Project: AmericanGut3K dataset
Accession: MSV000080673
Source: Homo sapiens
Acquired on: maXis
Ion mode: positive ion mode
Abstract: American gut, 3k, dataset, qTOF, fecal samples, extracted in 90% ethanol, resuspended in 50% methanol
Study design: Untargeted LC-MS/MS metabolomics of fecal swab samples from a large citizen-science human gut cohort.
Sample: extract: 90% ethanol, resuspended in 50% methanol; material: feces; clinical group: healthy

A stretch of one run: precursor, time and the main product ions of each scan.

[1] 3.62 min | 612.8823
89.060 859
133.087 999
166.090 223
177.112 432
188.103 131
210.120 165
221.138 344
243.151 167
265.168 137
276.159 144
309.189 139
593.335 196
611.331 413
612.887 300

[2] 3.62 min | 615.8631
87.042 171
89.060 584
133.087 999
144.077 119
166.094 100
177.114 404
188.106 102
199.127 133
210.115 87
221.139 257
243.153 86
295.689 153
612.883 96
613.384 85

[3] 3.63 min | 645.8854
89.061 564
133.087 555
144.080 179
177.114 386
210.116 163
634.897 207
635.901 232
637.368 321
637.878 304
638.374 157
643.411 692
643.909 253
644.004 133
645.884 999

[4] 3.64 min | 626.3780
87.045 132
89.061 704
133.086 924
166.090 97
177.111 464
199.122 152
221.140 206
243.153 116
615.871 131
623.036 999
623.360 116
623.880 205
624.031 386
624.371 233

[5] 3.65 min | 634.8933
87.044 165
89.061 828
102.072 103
131.072 128
133.087 999
177.113 230
188.106 164
221.141 352
232.130 103
266.185 94
309.198 121
631.375 166
633.339 526
634.899 419

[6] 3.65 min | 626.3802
89.059 290
102.068 92
124.082 67
133.086 582
177.113 265
178.115 65
221.138 205
265.164 141
477.000 70
541.004 65
622.035 117
623.031 999
624.034 242
624.368 139

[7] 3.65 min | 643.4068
89.061 769
133.086 777
177.112 416
178.114 158
199.097 107
221.139 156
254.149 100
317.713 89
626.383 120
634.892 545
635.397 306
637.370 340
637.876 241
643.410 999

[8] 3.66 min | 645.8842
89.061 383
133.086 577
144.077 205
177.113 570
199.131 200
221.140 258
276.157 213
634.894 197
635.398 263
637.375 298
637.874 174
643.410 464
643.907 289
645.886 999

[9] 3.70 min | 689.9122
79.055 125
87.047 181
89.062 486
133.087 530
177.111 335
265.161 151
679.429 258
679.928 149
681.412 300
681.902 149
687.438 402
687.939 625
688.343 163
689.917 999

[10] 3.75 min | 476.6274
80.055 197
89.061 421
102.069 458
124.081 211
133.087 999
134.089 112
146.094 232
155.099 341
164.106 88
166.092 253
177.113 435
178.117 99
199.128 131
221.138 171

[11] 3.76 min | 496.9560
89.061 833
124.086 196
133.086 999
144.082 230
155.100 169
166.089 278
177.114 830
188.106 325
206.781 198
215.130 399
250.812 225
306.684 172
414.337 172
495.293 243

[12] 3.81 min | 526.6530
80.056 132
89.061 825
102.069 127
124.085 192
131.070 130
133.087 999
155.097 128
166.091 153
177.113 197
178.123 104
188.101 102
199.112 132
215.131 350
221.144 193

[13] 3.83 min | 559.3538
115.075 42
125.097 62
133.085 95
215.129 999
216.133 181
259.158 83
303.182 55
347.207 39
523.314 136
524.316 30
541.321 184
542.316 49
543.333 36
559.347 200

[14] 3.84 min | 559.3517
89.060 63
133.086 154
177.112 63
197.118 88
215.129 999
216.133 117
259.155 84
303.181 91
523.311 172
524.320 45
541.323 148
542.325 88
557.306 51
559.353 135

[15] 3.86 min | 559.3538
89.058 168
133.087 398
144.079 120
177.112 164
188.105 207
199.128 140
215.129 999
259.155 197
303.178 328
347.215 108
523.311 292
541.323 293
542.314 148
559.353 308

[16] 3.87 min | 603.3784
89.062 43
133.087 99
197.115 52
215.129 999
216.131 120
221.145 44
259.156 151
303.183 148
391.236 50
567.337 161
568.338 53
585.353 171
586.353 68
603.376 231

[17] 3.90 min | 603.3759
87.047 89
133.088 169
177.109 85
215.129 999
216.133 140
232.132 108
259.157 204
303.181 168
567.339 75
585.351 210
586.350 77
601.327 74
601.665 91
603.380 191

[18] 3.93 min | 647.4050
89.061 90
133.086 68
177.115 105
197.119 74
215.129 999
216.132 210
259.152 132
303.185 95
304.180 50
347.208 72
611.351 48
629.374 134
630.377 43
647.400 267

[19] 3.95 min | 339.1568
127.995 84
133.088 70
134.069 79
168.002 61
191.095 72
215.089 81
241.144 54
273.114 63
293.179 59
299.118 54
319.136 72
337.097 183
337.160 56
339.158 999

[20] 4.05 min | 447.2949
125.096 29
161.134 99
193.050 61
255.211 30
271.206 111
272.209 47
273.210 30
273.798 28
410.317 28
422.138 28
428.316 826
429.318 359
430.327 79
447.293 999

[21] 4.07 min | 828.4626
167.105 147
271.172 130
325.736 95
434.269 98
434.751 115
481.310 95
498.205 95
519.331 95
549.159 100
645.770 105
691.170 95
745.873 110
824.517 110
828.463 999

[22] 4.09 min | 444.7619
117.091 150
156.102 185
161.134 339
177.112 137
215.129 420
233.174 169
271.207 319
349.153 163
424.777 169
425.308 143
426.310 257
428.316 999
429.334 403
443.231 163

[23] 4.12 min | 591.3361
111.075 65
154.059 50
177.114 75
199.134 46
203.916 46
215.142 40
239.151 61
285.823 49
299.145 86
361.220 41
466.237 216
467.239 60
588.379 86
591.332 999

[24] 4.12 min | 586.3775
133.090 249
140.074 87
149.061 80
166.092 94
177.113 157
199.135 999
200.138 222
207.788 97
419.259 140
509.195 77
523.065 77
538.378 94
551.350 121
586.386 654

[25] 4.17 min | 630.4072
131.076 108
133.087 307
157.091 108
177.114 289
199.135 999
221.140 172
243.158 131
333.082 114
457.516 131
497.235 129
591.832 123
595.364 342
600.859 117
630.415 622

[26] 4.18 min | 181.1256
93.077 67
96.971 48
97.034 84
107.088 59
121.067 103
121.104 57
124.085 67
125.059 46
135.113 118
139.077 124
163.113 46
181.124 999

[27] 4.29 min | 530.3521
89.060 224
93.073 75
143.107 999
144.111 183
177.113 192
275.136 71
351.222 106
469.273 86
481.241 75
500.212 79
513.320 410
527.202 100
527.272 133
530.357 689

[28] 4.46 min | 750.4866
89.061 162
143.109 218
144.114 129
157.101 109
185.006 109
194.083 122
211.110 195
215.106 115
522.170 112
551.296 119
747.250 145
748.420 145
748.937 175
750.489 999

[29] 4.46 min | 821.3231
149.101 96
167.049 82
215.038 107
219.116 112
237.081 114
309.909 85
325.190 87
554.487 85
598.733 87
689.283 85
732.257 100
817.376 85
818.471 107
821.315 999

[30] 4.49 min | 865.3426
125.063 107
183.120 107
195.120 147
237.077 115
246.164 98
263.178 83
297.159 83
401.159 83
463.207 120
491.285 85
724.374 103
863.375 110
863.440 88
865.351 999

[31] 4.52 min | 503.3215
109.067 102
117.093 118
133.086 174
171.145 99
203.144 115
296.147 94
317.197 115
326.146 107
404.233 96
407.360 96
443.296 115
500.335 155
501.263 134
503.322 999

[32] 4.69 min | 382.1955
121.106 491
161.130 290
175.097 307
179.145 352
203.139 184
239.173 229
261.152 285
321.173 809
322.171 352
323.145 541
346.276 251
363.299 234
365.185 251
382.190 999

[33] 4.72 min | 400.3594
99.077 18
136.087 22
147.085 22
202.131 26
215.134 20
221.102 20
221.154 22
239.175 24
257.218 20
307.193 21
366.101 23
374.892 20
398.349 114
400.360 999

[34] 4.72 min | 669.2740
141.071 124
143.087 178
169.106 194
211.144 168
227.142 141
285.135 131
381.332 134
549.231 221
596.818 181
606.236 134
610.244 151
611.683 124
633.375 121
669.271 999

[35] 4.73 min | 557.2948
89.059 92
103.075 76
116.083 80
117.094 97
138.135 78
175.135 305
233.176 73
494.291 88
501.317 94
541.389 99
542.399 113
554.271 76
555.289 108
557.291 999

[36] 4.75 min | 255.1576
95.085 108
119.065 98
122.057 74
134.997 93
178.099 145
184.073 79
194.959 125
225.066 88
226.105 79
232.123 88
239.157 133
243.262 110
249.127 140
255.156 999

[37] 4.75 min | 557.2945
81.070 57
97.103 64
117.091 48
133.090 86
133.103 68
171.137 58
185.132 52
233.170 76
285.147 63
371.225 52
427.874 57
461.219 52
555.245 67
557.295 999

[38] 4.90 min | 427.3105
89.062 20
133.088 16
171.139 999
172.142 102
177.122 13
409.279 133
410.283 32
425.219 13
427.314 33

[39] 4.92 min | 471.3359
89.062 21
133.085 33
171.139 999
172.142 132
177.114 25
303.214 12
409.184 12
453.306 180
454.307 36
455.316 12
469.206 50
471.335 44

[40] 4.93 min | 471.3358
89.060 17
127.114 11
133.086 33
171.139 999
172.143 131
177.113 19
303.215 10
453.307 184
454.309 47
469.203 28
471.335 45

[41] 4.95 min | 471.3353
89.060 47
133.087 28
171.139 999
172.142 128
177.113 11
303.215 16
453.306 197
454.311 59
455.311 14
469.204 23
471.333 37

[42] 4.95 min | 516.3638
89.060 38
133.087 56
171.139 999
172.143 101
173.144 11
177.113 32
303.214 17
497.332 214
498.335 68
514.360 261
516.365 11

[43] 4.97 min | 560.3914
89.060 40
133.087 47
171.139 999
172.143 126
177.113 32
221.140 12
303.219 18
541.359 218
542.362 63
543.366 19
558.386 435
560.390 23

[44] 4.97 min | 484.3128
103.037 22
144.080 30
171.139 999
172.142 126
175.094 27
235.117 37
341.193 23
363.172 28
431.265 23
467.289 55
468.293 24
481.207 62
482.217 31
484.316 275

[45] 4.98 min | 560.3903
89.061 51
133.087 52
171.139 999
172.142 130
177.113 20
215.163 10
221.142 12
303.218 16
419.226 15
541.359 207
542.360 70
543.366 18
558.384 450
560.391 29

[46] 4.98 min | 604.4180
89.061 53
133.087 59
171.139 999
172.142 134
177.114 22
215.165 14
303.215 20
463.253 19
585.386 192
586.388 67
602.411 605
604.420 35

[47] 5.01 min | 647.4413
89.060 67
133.087 67
171.139 999
172.142 110
177.113 32
221.137 12
303.214 16
507.276 14
629.413 134
630.414 35
631.417 12
647.440 226

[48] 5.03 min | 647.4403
89.061 35
127.114 15
133.087 86
171.139 999
172.142 77
173.145 10
177.114 24
265.159 10
507.277 16
629.412 114
630.416 37
647.440 147

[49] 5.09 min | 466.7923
89.061 67
133.087 97
171.138 999
174.072 82
177.109 72
188.108 76
205.156 77
221.138 77
287.162 93
387.199 76
391.149 195
407.210 116
409.152 64
466.790 67

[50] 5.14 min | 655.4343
98.983 95
147.119 135
197.135 55
307.242 54
325.252 524
326.257 81
353.250 128
354.252 57
371.258 999
372.261 241
373.274 60
389.268 562
390.271 136
655.437 166

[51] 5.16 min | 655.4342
98.984 145
147.118 115
243.137 69
307.246 89
325.253 550
326.259 63
343.134 76
353.248 162
371.259 999
372.258 271
389.268 671
390.274 138
653.275 106
655.440 155

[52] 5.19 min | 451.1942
95.089 175
283.260 162
325.257 169
329.201 203
369.140 192
371.264 348
389.269 219
405.162 999
423.173 405
426.145 270
427.138 199
428.173 618
444.151 280
446.154 260

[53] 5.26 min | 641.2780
133.088 51
143.086 69
145.101 68
199.150 214
200.154 102
259.167 104
519.255 62
521.236 167
579.277 70
581.262 194
582.262 62
638.284 44
639.298 293
641.278 999

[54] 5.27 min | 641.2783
107.088 25
199.150 189
259.170 52
401.191 35
459.240 31
519.252 43
521.243 72
561.286 26
566.777 27
579.285 82
581.259 164
638.291 67
639.301 438
641.279 999

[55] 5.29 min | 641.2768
142.075 41
145.104 55
199.148 129
200.152 40
257.197 39
259.165 79
519.258 41
521.238 121
522.235 45
579.281 121
581.256 121
582.269 77
639.300 748
641.279 999

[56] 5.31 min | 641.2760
91.051 86
129.072 100
199.149 314
257.192 117
259.167 103
277.224 81
521.239 173
522.276 77
580.295 120
581.257 183
582.258 200
583.260 140
639.301 865
641.276 999

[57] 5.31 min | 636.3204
119.092 280
129.072 325
171.119 393
199.151 642
200.149 366
257.189 778
259.173 999
459.243 289
519.254 371
557.300 534
559.277 642
579.281 560
633.253 344
634.336 425

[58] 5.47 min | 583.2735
87.044 67
101.061 124
145.100 78
171.140 78
201.164 119
403.203 87
461.253 125
463.224 103
464.239 72
469.166 78
521.269 148
523.255 164
581.291 726
583.276 999

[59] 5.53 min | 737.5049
133.081 108
435.215 142
499.236 85
539.340 87
612.325 77
679.287 85
680.310 79
701.358 89
714.348 77
717.323 123
734.344 77
734.493 121
735.365 127
737.508 999

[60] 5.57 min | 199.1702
83.089 24
95.091 34
142.123 25
144.966 28
156.954 23
192.987 26
199.171 999

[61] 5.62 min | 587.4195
89.060 43
133.087 47
177.113 28
199.170 999
200.174 140
221.136 15
331.246 11
569.390 245
570.395 81
571.396 15
584.273 25
585.287 13
587.420 219

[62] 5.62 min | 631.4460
89.061 61
133.086 55
177.113 16
199.170 999
200.173 138
201.177 13
243.199 14
331.250 15
463.252 12
613.418 130
614.421 41
631.448 178

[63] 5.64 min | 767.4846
89.061 6
133.089 12
177.114 5
199.172 67
200.174 48
201.176 5
595.333 12
763.526 43
764.526 33
765.459 5
765.528 8
767.478 999

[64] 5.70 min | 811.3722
133.102 129
141.071 159
183.110 116
369.246 156
571.289 174
631.301 172
633.296 156
753.340 170
763.363 127
807.565 125
808.983 113
809.401 217
809.502 129
811.370 999

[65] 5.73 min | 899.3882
145.102 139
185.134 72
195.121 85
277.195 171
338.220 67
397.243 85
599.287 69
717.364 69
719.315 82
779.352 117
839.371 254
840.346 135
897.410 589
899.397 999

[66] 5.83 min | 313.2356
85.101 23
99.083 17
131.085 16
136.086 19
240.986 23
254.198 22
279.229 13
281.161 15
287.128 16
293.111 24
293.217 13
311.077 19
313.236 999

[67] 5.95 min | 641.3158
131.089 215
133.085 321
177.111 190
203.146 215
213.186 427
219.130 156
297.245 388
355.730 167
423.205 206
561.396 357
638.400 257
639.335 304
639.377 165
641.311 999

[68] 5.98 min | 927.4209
89.061 117
133.087 191
507.268 133
627.308 160
685.347 127
747.358 194
805.401 114
826.555 415
827.559 151
847.591 140
865.415 229
923.442 189
925.439 979
927.428 999

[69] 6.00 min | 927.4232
145.102 187
177.110 107
505.296 109
507.279 98
825.553 102
826.556 344
827.565 107
865.415 184
867.392 172
868.399 175
923.451 114
923.545 140
925.441 699
927.416 999

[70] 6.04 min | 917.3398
117.069 75
149.023 157
181.101 72
193.052 88
223.150 53
377.253 59
385.094 63
577.135 999
578.141 244
785.402 62
913.443 55
913.490 66
914.445 66
914.481 63

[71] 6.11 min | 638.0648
89.061 538
124.083 306
133.087 717
144.079 353
177.114 738
188.102 533
221.138 535
247.208 322
291.232 374
634.921 369
635.398 472
636.068 440
636.416 445
638.059 999

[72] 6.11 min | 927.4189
145.108 55
223.151 56
305.228 84
627.328 94
745.376 78
865.413 93
867.397 161
868.399 78
923.079 52
923.580 78
924.079 85
925.441 459
925.544 142
927.419 999

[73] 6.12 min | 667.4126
89.060 699
124.085 249
133.087 907
144.078 262
177.113 873
188.106 350
199.126 235
210.118 223
247.207 310
291.231 509
662.067 225
665.424 458
665.762 323
667.409 999

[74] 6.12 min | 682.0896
87.045 245
89.061 999
133.086 910
177.112 626
221.139 323
291.232 276
407.199 276
451.232 266
674.766 274
676.409 221
678.945 258
680.099 555
680.433 991
682.092 781

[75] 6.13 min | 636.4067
85.102 386
87.045 373
89.061 939
121.065 318
133.086 758
166.091 368
177.113 999
221.135 263
247.206 380
291.231 376
630.401 289
633.387 518
634.409 325
636.408 434

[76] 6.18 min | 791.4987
85.103 113
87.045 126
89.060 463
127.150 95
133.087 607
177.113 285
227.202 166
243.152 115
247.205 268
291.234 266
788.520 549
789.020 466
789.523 318
791.501 999

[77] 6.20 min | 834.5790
87.045 18
89.060 95
133.087 114
177.114 45
227.202 999
228.206 146
229.210 14
247.206 22
291.232 14
639.358 14
817.548 42
832.549 79
833.049 75
834.580 501

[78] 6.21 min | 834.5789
89.060 79
133.087 110
177.113 49
221.140 18
227.202 999
228.206 144
229.208 17
271.228 16
291.234 17
817.551 72
818.557 30
832.547 63
833.050 43
834.578 999

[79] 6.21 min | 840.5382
89.060 13
133.086 16
227.202 39
228.207 34
639.356 25
836.586 26
837.503 75
837.587 16
838.003 65
838.503 35
839.006 16
840.538 999

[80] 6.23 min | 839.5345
89.061 12
133.087 17
177.112 10
221.141 6
227.202 73
228.206 49
229.206 7
639.356 11
835.581 44
836.587 34
837.503 31
837.580 14
838.001 16
839.534 999

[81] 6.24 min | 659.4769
89.060 76
133.087 88
177.113 52
199.128 15
221.139 25
227.202 999
228.205 167
229.208 15
265.166 13
291.232 13
463.253 17
641.448 150
642.451 55
659.477 244

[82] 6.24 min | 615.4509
89.061 66
133.087 80
177.113 34
221.141 15
227.202 999
228.205 147
229.207 15
265.167 10
419.227 14
597.422 140
598.427 53
599.425 12
615.450 137

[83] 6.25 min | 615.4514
89.061 55
133.087 75
177.113 40
221.141 22
227.202 999
228.205 139
229.207 17
265.165 10
359.282 12
419.226 13
597.422 188
598.424 68
599.428 13
615.451 199

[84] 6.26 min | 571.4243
89.060 36
133.086 52
177.113 28
221.139 15
227.202 999
228.205 149
229.208 15
359.281 11
553.395 171
554.399 49
555.401 14
571.424 93

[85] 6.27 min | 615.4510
89.061 56
133.086 63
177.113 32
221.139 17
227.201 999
228.205 158
229.207 14
359.282 12
419.228 12
553.396 13
597.422 195
598.426 66
599.427 11
615.451 209

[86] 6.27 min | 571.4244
89.060 43
133.087 48
177.114 28
227.202 999
228.205 130
229.209 16
553.396 164
554.398 50
555.398 12
571.425 109

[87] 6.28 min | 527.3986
89.061 25
133.087 39
177.113 26
227.202 999
228.205 171
229.208 18
509.370 165
510.371 49
511.374 14
527.398 60

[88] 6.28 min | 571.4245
89.061 46
133.087 48
177.113 22
227.202 999
228.205 158
229.208 15
375.199 10
553.395 161
554.400 55
555.401 11
571.425 97

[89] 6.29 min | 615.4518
89.061 50
133.087 58
177.114 29
221.139 13
227.202 999
228.205 157
229.208 19
419.226 11
597.421 133
598.425 49
615.452 149

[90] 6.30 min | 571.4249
89.061 43
133.087 46
177.113 19
227.202 999
228.205 160
229.207 16
359.279 11
553.397 169
554.398 52
555.403 12
571.425 101

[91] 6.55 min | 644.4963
89.061 544
133.086 541
166.097 243
173.141 252
177.112 427
188.105 227
225.165 218
569.335 255
581.324 353
641.339 581
641.417 280
642.335 252
642.445 274
644.500 999
